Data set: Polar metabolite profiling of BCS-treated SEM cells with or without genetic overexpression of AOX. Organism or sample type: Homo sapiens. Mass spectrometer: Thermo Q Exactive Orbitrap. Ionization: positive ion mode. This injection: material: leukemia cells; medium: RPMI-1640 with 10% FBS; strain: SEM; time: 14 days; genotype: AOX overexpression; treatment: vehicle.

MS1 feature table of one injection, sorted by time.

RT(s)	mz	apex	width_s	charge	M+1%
496	178.034	2.3e5	18	-	-
496	258.044	2.3e5	7	-	-
496	245.112	2.1e5	15	-	-
496	332.059	1.9e5	13	-	-
496	645.012	1.9e5	7	-	-
496	186.076	1.8e5	13	-	-
496	291.020	1.8e5	10	-	-
496	278.086	1.7e5	62	-	-
496	569.059	1.7e5	7	-	-
496	160.060	1.4e5	10	-	-
496	296.096	1.3e5	24	-	-
496	226.074	1.3e5	15	-	-
496	212.084	1.2e5	19	-	-
496	129.065	1.2e5	18	-	-
496	140.070	1.1e5	7	-	-
496	206.102	1.1e5	7	-	-
496	127.050	1.1e5	19	-	-
496	354.082	9.8e4	10	-	-
496	260.075	9.3e4	30	-	-
496	229.957	9.3e4	9	-	-
496	150.076	8.7e4	10	-	-
496	336.071	7.9e4	7	-	-
496	213.094	7.5e4	16	-	-
496	172.060	7.5e4	29	-	-
496	284.196	6.7e4	36	-	-
496	141.138	6.4e4	65	-	-
498	155.045	6.1e5	13	-	-
498	305.000	3.4e5	12	-	-
498	810.126	3.1e5	12	1	30
498	344.089	1.9e5	9	-	-
498	514.053	1.7e5	10	-	-
498	322.007	1.5e5	9	-	-
498	112.039	1.3e5	18	-	-
498	399.085	1.3e5	21	-	-
498	366.973	1.1e5	10	-	-
498	239.065	9.1e4	16	-	-
498	339.045	7.6e4	12	-	-
498	105.074	7.1e4	45	-	-
499	442.057	4.0e5	12	-	-
499	360.966	3.4e5	10	-	-
